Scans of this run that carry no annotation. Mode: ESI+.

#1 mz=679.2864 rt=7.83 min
peak_mz;norm. int.
278.0957;4
337.1049;84
338.1071;14
339.1064;5
365.0769;4
365.1351;100
366.1359;25
367.1385;9
534.8065;5
677.2299;4

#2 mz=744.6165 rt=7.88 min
peak_mz;norm. int.
111.1122;31
117.0897;27
118.0932;32
133.0867;42
177.1080;53
184.0710;26
220.8230;36
236.0973;27
283.2520;36
309.1755;31
337.1064;65
338.1178;55
355.7041;32
453.2433;27
465.4234;31
579.4152;27
727.5521;100
728.5587;56

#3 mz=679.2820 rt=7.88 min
peak_mz;norm. int.
99.0487;5
155.1290;5
337.1058;55
338.1055;16
339.0989;4
340.7481;4
365.1354;100
366.1394;33
367.1394;6
599.4921;4
675.4865;5
675.7914;5

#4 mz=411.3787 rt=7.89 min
peak_mz;norm. int.
105.0702;89
107.0442;100
107.0890;85
149.0990;70
155.0820;85
157.0966;85
163.1526;81
177.0974;85
185.1327;74
227.1854;85
253.0672;70
259.2024;70
347.1867;78
365.2031;93
369.2420;81
377.2694;81
381.2113;74
400.7660;74

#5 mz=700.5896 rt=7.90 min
peak_mz;norm. int.
111.1155;31
133.0863;52
163.0750;76
221.1414;31
235.1635;29
263.0776;35
267.1861;29
309.6758;31
320.8208;28
337.1015;29
365.2401;35
389.2547;29
520.3834;35
629.4529;31
635.4685;29
663.5508;31
683.5241;100
689.4180;31

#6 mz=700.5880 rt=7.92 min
peak_mz;norm. int.
99.0468;28
105.0377;30
131.0721;33
133.0853;31
163.0761;45
177.1088;46
281.2446;22
309.1953;22
337.1078;31
338.1072;26
343.1606;29
365.1317;47
428.2048;23
681.5678;22
683.5310;100
684.5352;45
685.5370;25
697.4766;28

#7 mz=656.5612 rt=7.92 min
peak_mz;norm. int.
123.1110;21
133.0821;35
194.1712;22
243.8936;22
265.1005;18
267.1727;18
337.0996;33
357.3279;22
366.8456;19
412.2316;23
415.2349;21
515.3566;22
582.3439;19
602.5442;19
639.5133;100
640.5081;49
641.4987;23
654.4517;19

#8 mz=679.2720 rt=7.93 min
peak_mz;norm. int.
337.1039;65
338.1081;11
340.1064;4
365.1364;100
366.1359;26
367.1453;9
417.3138;6
667.9684;4
677.4601;6

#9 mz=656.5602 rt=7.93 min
peak_mz;norm. int.
133.0845;32
211.0530;13
221.1386;21
225.2608;15
265.1625;17
307.2592;13
310.1974;18
311.3121;13
313.3085;12
339.1068;13
351.1328;13
353.2084;13
365.1307;14
415.2476;43
467.3723;13
639.5021;100
640.5083;47
641.5287;18

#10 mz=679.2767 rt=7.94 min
peak_mz;norm. int.
93.0763;4
271.1726;5
337.1067;41
338.1064;10
339.1333;4
365.1349;100
366.1415;23
411.3600;4
670.9161;4
677.4633;4

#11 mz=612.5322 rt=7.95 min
peak_mz;norm. int.
133.0851;27
141.1119;10
177.1106;23
178.1132;10
265.1580;19
283.1718;7
313.3131;9
314.3041;9
337.1133;7
357.3288;8
371.2278;18
372.2367;7
401.3516;10
551.4599;8
595.4768;100
595.5905;8
596.4802;36
597.4734;14

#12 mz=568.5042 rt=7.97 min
peak_mz;norm. int.
110.0709;8
111.0431;9
117.0907;10
119.0872;8
123.1198;7
126.0582;9
139.1507;10
214.1493;7
239.1514;10
265.1623;15
313.1742;8
313.3061;18
327.2025;27
357.3347;8
507.4308;8
551.4477;100
552.4534;36
553.4580;14

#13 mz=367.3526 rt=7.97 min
peak_mz;norm. int.
107.0854;4
365.1360;100

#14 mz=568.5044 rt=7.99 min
peak_mz;norm. int.
133.0857;16
177.1098;24
178.1159;15
221.1395;13
239.1441;8
265.1657;9
269.2861;10
283.1806;10
313.3101;9
313.3165;19
327.2013;27
328.1994;10
357.3381;16
358.3376;8
375.3719;7
551.4506;100
552.4531;60
553.4551;11

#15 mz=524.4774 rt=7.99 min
peak_mz;norm. int.
117.0891;8
133.0900;13
177.1101;15
216.9225;8
220.0998;9
221.1348;7
226.2634;7
283.1719;36
313.3130;14
387.2410;9
388.2551;8
506.3592;8
507.4275;100
508.4284;30
509.4219;32
510.4705;9
511.8776;8
521.2366;9

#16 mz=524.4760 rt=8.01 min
peak_mz;norm. int.
133.0858;17
177.1109;18
221.1379;9
283.1730;22
313.3099;14
357.3339;7
463.3990;7
507.4243;100
508.4269;24
509.4242;5
510.4286;9

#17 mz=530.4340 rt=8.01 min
peak_mz;norm. int.
93.0686;59
141.1190;72
148.8419;59
152.0048;75
157.1267;62
211.2350;69
214.0475;59
239.1485;56
243.1333;75
340.2860;59
355.2132;69
399.2710;69
417.9475;59
424.3211;69
434.1418;78
486.9425;81
510.4404;100
521.2865;62

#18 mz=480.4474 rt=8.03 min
peak_mz;norm. int.
117.0864;6
133.0857;17
151.0971;5
177.1110;6
195.1230;7
225.2656;4
239.1506;21
240.1537;6
269.2871;4
313.3082;10
357.3349;8
463.3986;100
464.4017;28
465.4065;11

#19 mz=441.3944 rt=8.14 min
peak_mz;norm. int.
107.0978;37
109.1030;37
119.0870;72
123.1176;57
135.0809;100
137.1321;38
138.1399;37
149.0954;57
153.1617;40
173.1276;57
189.0875;42
189.1643;69
209.0445;51
219.1776;43
311.2701;62
341.2294;40
408.3089;40
423.3419;60

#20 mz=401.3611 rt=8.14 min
peak_mz;norm. int.
115.0514;49
121.0628;100
123.1110;60
129.0720;49
155.0871;49
157.1033;51
161.0970;49
173.1336;58
215.9514;49
219.2158;58
229.2131;51
264.9581;51
285.2335;51
291.2673;79
331.2975;51
334.0320;49
337.1098;53
399.3074;98

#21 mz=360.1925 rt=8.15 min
peak_mz;norm. int.
105.0334;34
163.0334;4
163.0759;100
164.0780;29

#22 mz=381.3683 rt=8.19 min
peak_mz;norm. int.
91.0569;40
105.0685;82
109.1003;43
111.1176;48
117.0710;56
125.1300;39
131.0867;47
133.1005;78
145.1020;100
159.1173;57
161.1330;70
185.1346;48
199.1514;47
233.2277;53
261.2561;42
275.2801;51
287.2790;53
313.2871;42

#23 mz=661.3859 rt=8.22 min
peak_mz;norm. int.
107.9700;30
142.9374;41
146.1038;24
155.1342;28
195.0589;25
209.1049;32
239.0924;24
249.2420;26
265.1070;24
305.1717;27
338.1036;24
353.2226;24
430.3719;25
454.3790;25
541.4061;100
542.4111;25
543.4108;34
659.4868;39

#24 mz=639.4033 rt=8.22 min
peak_mz;norm. int.
141.1096;7
164.1499;7
167.1092;7
177.1055;8
183.0852;7
227.1035;8
243.1707;8
254.1377;8
295.1894;7
325.2632;6
421.3424;7
515.3934;10
555.4460;7
559.4174;100
560.4194;47
561.4383;11
606.9205;7
639.3947;11

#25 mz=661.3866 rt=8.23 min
peak_mz;norm. int.
142.9409;51
209.1249;14
239.0887;34
265.0992;19
266.1114;15
321.1379;17
333.2945;21
361.2699;22
449.3406;15
498.3907;15
541.4047;100
542.4067;36
557.3960;20
581.3964;20
582.4919;18
593.2431;14
631.9447;14
659.4690;16

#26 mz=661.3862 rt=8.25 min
peak_mz;norm. int.
142.9389;35
199.0895;33
213.1060;33
239.0874;52
251.1604;33
341.8319;33
365.2173;33
421.3772;33
443.2749;33
505.8448;35
537.4398;45
541.4044;100
542.4088;33
557.4001;46
577.4263;36
581.3988;49
581.4559;51
659.5058;38

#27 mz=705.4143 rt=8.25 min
peak_mz;norm. int.
111.0410;5
142.9415;6
142.9651;5
163.0748;7
195.0588;6
216.1881;5
236.1494;5
239.0898;6
343.1567;10
365.1355;100
366.1427;15
383.1357;5
585.4307;22
586.4318;10
587.4410;6
587.5952;6
601.4302;6
702.6321;6

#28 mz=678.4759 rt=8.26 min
peak_mz;norm. int.
196.0877;7
214.9765;8
227.8394;8
254.9529;7
337.1048;83
338.1089;29
338.1473;9
365.1342;100
366.1393;43
373.2484;7
375.2371;8
440.3326;7
581.4582;7
598.4888;21
599.4902;21
600.4839;9
603.4316;7
615.4144;7

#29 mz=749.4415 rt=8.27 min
peak_mz;norm. int.
97.0621;29
108.0857;28
117.0911;30
124.1124;34
173.1521;29
231.1974;59
269.7189;36
284.1197;40
298.7383;29
299.2368;30
347.2871;30
385.8026;30
466.3713;29
629.4632;100
630.4567;45
648.4674;43
670.4992;29
743.0486;29

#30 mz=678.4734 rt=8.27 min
peak_mz;norm. int.
226.1379;6
322.0366;7
337.1024;48
338.1059;23
339.1022;7
365.1359;100
366.1418;15
367.1468;5
382.2839;7
399.2274;5
554.9633;5
598.4889;35
598.7092;5
599.4916;10
600.4948;7
603.4361;7
618.4124;6
664.4529;5

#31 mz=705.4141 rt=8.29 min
peak_mz;norm. int.
97.0582;5
105.0316;5
149.0603;5
190.1306;5
193.0508;5
217.0105;5
239.0859;8
265.1393;5
283.1160;7
343.1421;5
358.7749;5
365.1356;100
366.1372;23
377.3239;5
585.4258;26
625.4220;7
625.5084;6
679.9337;5

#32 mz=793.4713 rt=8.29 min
peak_mz;norm. int.
95.0685;33
107.9679;24
212.1174;27
267.0985;24
283.0616;34
302.2782;24
367.1275;24
371.1694;29
570.8374;25
598.4756;29
638.3894;29
673.4952;100
674.4923;45
693.5109;42
697.4609;25
705.3916;48
775.1996;28
791.5930;25

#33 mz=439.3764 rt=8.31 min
peak_mz;norm. int.
105.0744;42
107.0854;45
119.0894;42
121.0677;42
121.1040;82
123.0779;42
133.1053;53
145.0553;40
147.0852;100
149.0985;93
159.1193;49
173.1323;44
177.1610;42
190.1651;44
239.1573;45
255.2365;71
327.0694;51
369.2831;45

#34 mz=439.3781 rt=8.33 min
peak_mz;norm. int.
108.0877;67
109.0989;73
119.0829;88
131.0857;70
133.0921;67
136.1165;67
137.0879;67
162.1080;67
189.1284;70
191.1389;70
199.1428;76
207.1399;76
227.1406;70
229.1589;64
239.1460;94
255.2292;100
275.2711;70
368.2674;76

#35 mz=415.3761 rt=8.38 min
peak_mz;norm. int.
95.0852;74
129.0629;60
133.1013;57
145.1032;69
146.0652;57
149.1380;57
158.1027;57
169.1034;57
182.7946;60
183.1174;66
238.9043;69
283.2689;74
333.2111;60
369.3557;80
396.4234;60
398.3485;91
399.3425;60
413.2818;100

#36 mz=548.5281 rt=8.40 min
peak_mz;norm. int.
119.0850;24
154.0364;30
243.9650;24
282.2800;49
283.2812;46
291.1980;24
300.2901;100
301.2919;24
326.3146;24
337.1065;46
348.3735;26
461.3906;28
485.2240;38
497.4766;28
510.3850;26
519.9890;28
527.9966;53
536.9927;29

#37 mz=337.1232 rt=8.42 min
peak_mz;norm. int.
95.9390;30
96.0870;33
100.0725;28
111.0847;27
123.1264;27
125.1279;27
136.1210;28
137.1328;32
151.0991;35
153.1287;30
163.1476;29
179.1834;28
211.2032;28
237.2231;27
240.2315;32
268.2625;34
270.9728;27
303.3071;100

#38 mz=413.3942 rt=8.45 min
peak_mz;norm. int.
105.0696;19
107.9638;14
125.1379;18
129.0704;13
140.1546;15
143.0840;14
159.1158;19
177.1247;35
187.1519;13
207.2103;16
227.1764;15
241.1972;31
255.2108;15
256.2169;16
353.3383;17
395.3654;100
396.3670;51
411.3609;19

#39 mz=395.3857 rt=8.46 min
peak_mz;norm. int.
105.0696;29
119.0841;23
121.1010;19
131.0848;22
133.1008;55
145.1016;100
147.1155;32
149.1300;24
159.1162;67
161.1317;23
173.1336;21
187.1467;23
199.1504;22
201.1636;21
213.1628;29
241.1945;25
255.2107;50
393.3012;26

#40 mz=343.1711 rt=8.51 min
peak_mz;norm. int.
104.9521;6
105.0329;39
106.0386;10
141.0175;5
153.0362;5
163.0461;4
163.0761;100
164.0782;22
165.0846;5
309.1758;6
341.2577;5

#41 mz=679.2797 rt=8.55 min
peak_mz;norm. int.
184.0683;4
337.1046;32
338.1041;7
365.1346;100
366.1370;12

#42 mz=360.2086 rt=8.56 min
peak_mz;norm. int.
105.0337;45
106.0350;8
163.0751;100
164.0804;15

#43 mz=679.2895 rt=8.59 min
peak_mz;norm. int.
111.0410;5
163.0029;5
183.1389;5
200.8609;5
201.1288;5
225.0120;5
225.1104;5
269.1040;5
283.2623;5
299.0510;5
312.2882;5
337.1039;50
338.1078;17
365.1360;100
366.1407;31
367.1414;7
415.2204;5
663.4793;5

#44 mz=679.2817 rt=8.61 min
peak_mz;norm. int.
283.2455;4
337.1032;56
338.1072;19
365.1353;100
366.1410;22
571.9257;4
587.3110;4
676.3658;4
677.4886;4

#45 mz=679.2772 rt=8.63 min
peak_mz;norm. int.
227.1975;5
284.2670;5
301.7216;6
303.8911;6
337.0329;4
337.1030;70
337.1680;4
338.1052;18
365.1360;100
366.1369;25
367.1427;9
379.2147;5
390.3342;5
485.3728;5
663.4454;4
676.4845;5

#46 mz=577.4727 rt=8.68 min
peak_mz;norm. int.
117.0949;39
173.1532;53
174.1459;34
214.1570;30
262.1045;32
297.2107;34
303.1809;33
330.2414;54
337.1033;44
338.1094;44
339.1013;32
347.2788;32
365.1301;58
568.9331;100
569.3843;33
569.4460;62
569.9365;67
575.4612;37

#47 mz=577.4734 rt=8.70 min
peak_mz;norm. int.
173.1531;23
233.1158;9
261.1146;19
270.2238;10
280.2650;9
290.2352;12
298.7404;15
337.1047;35
338.1106;8
365.1340;18
385.7994;10
560.9231;9
568.9310;100
569.4365;40
569.9387;28
571.4113;18
572.4091;19
575.4607;13

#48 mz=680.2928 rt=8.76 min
peak_mz;norm. int.
261.1235;4
337.1043;42
338.1079;18
339.1056;5
365.1362;100
366.1365;21
367.1338;5

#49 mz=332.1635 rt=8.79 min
peak_mz;norm. int.
105.0340;40
106.0382;8
145.0648;6
149.0589;100
150.0656;12
205.1215;5
247.0586;5
279.1841;5

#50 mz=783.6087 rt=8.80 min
peak_mz;norm. int.
115.1089;16
117.0906;18
173.1567;11
332.2063;10
337.1074;24
338.1095;27
365.1342;100
366.1344;18
427.3003;11
471.3108;31
527.4834;10
603.4618;10
779.5067;13
780.5905;37
781.0991;54
781.5837;22
781.7566;10
782.0950;25

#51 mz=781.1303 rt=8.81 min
peak_mz;norm. int.
115.1132;12
133.0852;8
145.1223;9
233.1765;8
279.2340;10
324.2883;8
337.1052;16
338.0996;12
365.1347;100
366.1381;15
398.3774;8
421.1771;8
465.3554;10
471.3163;22
472.3069;10
694.9054;9
777.5552;10
779.5593;15

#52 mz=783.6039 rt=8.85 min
peak_mz;norm. int.
173.1550;12
175.1315;9
255.1528;6
365.1358;100
365.2742;6
366.1372;17
367.1421;6
367.2629;6
508.4193;6
541.4019;6
701.4149;6
772.5938;7
779.6398;6
780.0952;6
780.5939;28
781.0916;43
781.5902;25
782.0942;16

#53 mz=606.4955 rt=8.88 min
peak_mz;norm. int.
115.9659;19
117.0922;20
173.1532;19
214.1557;20
261.1184;35
269.7206;19
338.0993;22
356.7775;21
365.1337;30
593.9598;22
597.9589;100
598.4549;77
598.9574;38
600.4328;45
600.9347;35
601.4362;30
604.4703;62
604.5555;26

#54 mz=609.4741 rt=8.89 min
peak_mz;norm. int.
166.1377;14
173.1525;23
231.1991;19
243.1725;15
279.2240;14
289.2427;15
299.2296;17
423.3591;21
429.2772;16
577.4730;15
597.9594;43
598.9526;23
600.9272;21
601.4188;18
606.4624;38
606.9659;100
607.4691;43
607.5497;15

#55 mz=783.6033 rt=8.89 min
peak_mz;norm. int.
115.1111;12
117.0915;8
173.1548;25
231.1970;12
309.2070;7
337.0938;10
365.1358;100
366.1412;26
367.1394;8
442.2915;8
553.8392;7
618.5075;9
680.4672;7
769.2370;7
780.5909;60
781.0956;78
781.5988;39
782.0837;16

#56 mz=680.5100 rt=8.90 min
peak_mz;norm. int.
261.1112;5
327.0786;10
337.1033;48
338.1054;13
365.1363;100
366.1379;26
367.1366;8
383.1400;16
384.1408;8
439.2033;19
440.2072;7
495.2638;7
496.2783;6
607.3835;7
608.3945;5
663.4549;42
664.4562;17
666.4661;5

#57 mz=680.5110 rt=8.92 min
peak_mz;norm. int.
251.0482;6
327.0797;11
328.0824;7
337.1046;45
338.1066;13
365.1349;100
366.1389;19
383.1408;16
384.1417;4
439.2059;20
495.2667;10
607.3864;5
663.4545;53
664.4527;31
665.4584;4

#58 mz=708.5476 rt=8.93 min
peak_mz;norm. int.
327.0764;13
365.1363;100
366.1390;48
367.1368;8
383.1387;17
384.1454;7
439.1984;28
440.2093;7
441.2141;5
495.2646;10
496.2688;5
607.3893;5
663.4586;14
664.4508;11
706.6168;5

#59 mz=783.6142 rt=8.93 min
peak_mz;norm. int.
115.0754;9
115.1139;17
117.0907;18
173.1546;32
175.1299;9
214.1756;8
337.1118;8
338.1071;8
353.2373;8
365.1380;100
366.1379;16
371.2296;8
482.3604;8
780.3191;9
780.5939;69
781.0919;100
781.5964;79
782.0964;34

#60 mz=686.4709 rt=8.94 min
peak_mz;norm. int.
191.1764;65
213.0391;74
294.2323;56
296.1351;62
302.8692;68
328.0875;62
356.7811;65
416.0144;62
441.2059;65
457.3034;62
609.3945;100
665.4692;97
666.4603;94
675.4760;68
683.4833;62
683.5514;65
684.6019;68
684.8464;62

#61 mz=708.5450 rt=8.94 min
peak_mz;norm. int.
223.9185;4
269.2472;7
327.0776;12
328.0760;6
365.1371;100
366.1379;34
367.1420;11
368.1477;6
383.1373;27
384.1436;9
385.1551;5
439.2005;27
440.2009;10
495.2646;18
496.2780;6
607.3937;6
663.4580;26
664.4585;26

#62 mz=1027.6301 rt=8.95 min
peak_mz;norm. int.
365.1356;100
366.1347;21
368.1488;5
425.4355;5
551.3362;4
663.4514;6
664.4568;7
664.5494;4
685.4515;13
686.4383;8

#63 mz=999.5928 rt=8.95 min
peak_mz;norm. int.
226.9456;5
337.1032;100
338.1033;15
339.1065;9
342.8802;5
351.2181;7
559.3416;6
685.4416;13
686.4405;8
687.4546;10
709.5106;6
832.3166;6

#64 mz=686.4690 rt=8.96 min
peak_mz;norm. int.
157.1348;43
255.1622;43
262.2137;43
267.1469;40
313.2161;38
328.0781;57
341.3392;38
353.2893;38
355.0705;38
358.1871;43
384.1438;62
461.8985;52
497.2722;57
560.9227;40
604.8249;43
665.4578;57
666.4627;100
683.1556;38

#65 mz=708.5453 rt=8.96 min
peak_mz;norm. int.
307.1195;6
327.0753;19
328.0782;6
337.0994;4
365.1360;100
366.1385;39
367.1430;5
383.1422;29
384.1469;6
439.2022;19
440.2072;12
495.2638;11
496.2657;11
607.3848;6
663.4531;34
664.4610;17
665.4622;9

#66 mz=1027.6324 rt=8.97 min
peak_mz;norm. int.
111.0786;5
223.1336;5
243.1014;7
284.8538;8
299.2054;6
363.1717;5
365.1355;100
366.1387;19
367.1421;9
495.2583;7
496.2621;6
569.3079;7
583.9084;7
600.9192;6
685.4393;15
686.4455;5
1006.2665;7
1025.8000;5

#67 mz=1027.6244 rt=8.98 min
peak_mz;norm. int.
365.1352;100
366.1406;17
367.1417;10
664.4641;7
685.4319;14
686.4333;7

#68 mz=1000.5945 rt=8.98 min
peak_mz;norm. int.
332.8226;4
337.1044;100
338.1111;18
338.9044;5
441.2090;4
685.4269;17
686.4290;6

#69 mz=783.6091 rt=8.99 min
peak_mz;norm. int.
115.1140;18
173.1563;28
215.1543;11
219.1243;11
231.1906;18
233.1755;13
272.1917;11
276.2119;11
365.1339;75
366.1443;12
369.0384;11
747.1077;11
772.5953;11
780.2759;11
780.5916;100
781.0945;87
781.5963;62
782.1041;24

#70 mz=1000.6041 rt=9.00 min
peak_mz;norm. int.
147.0593;7
313.1845;6
337.1051;100
338.1095;19
339.1116;5
365.1600;8
637.8009;8
685.4445;14
686.4270;11
686.4772;6
687.4355;7
689.4279;7
920.4423;8
998.6302;8

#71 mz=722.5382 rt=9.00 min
peak_mz;norm. int.
98.0558;10
173.1503;8
212.1056;10
255.2353;9
271.1723;11
283.2652;13
365.1372;12
379.1719;12
381.1117;16
391.1948;10
669.4329;9
685.4327;100
686.4398;19
707.5331;9
718.5695;14
719.4786;11
720.2175;9
720.3242;14

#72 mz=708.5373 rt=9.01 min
peak_mz;norm. int.
327.0810;4
365.1357;100
366.1375;29
367.1395;5
383.1415;16
439.2047;10
495.2606;6
496.2751;5
607.3792;4
663.4528;24
664.4562;12

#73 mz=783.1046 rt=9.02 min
peak_mz;norm. int.
115.1088;9
116.0815;10
124.1189;10
173.1532;28
174.1566;11
231.1933;16
356.7849;13
365.1332;81
441.3343;10
488.3165;10
547.3958;10
619.4703;10
641.9960;12
737.4919;10
779.5367;14
780.5909;40
781.0867;100
781.5960;55

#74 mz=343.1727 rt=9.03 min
peak_mz;norm. int.
105.0326;36
135.0467;5
135.1161;5
137.0948;5
163.0743;100
164.0789;14
165.0911;5
223.1337;5
237.8788;5
240.2276;5
260.8344;6
267.1600;7
291.1945;5
301.1451;6
309.2000;5
340.4032;7
341.2616;5
341.3582;5

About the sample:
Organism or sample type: Homo sapiens
Acquired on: maXis
Material: skin swab
Title: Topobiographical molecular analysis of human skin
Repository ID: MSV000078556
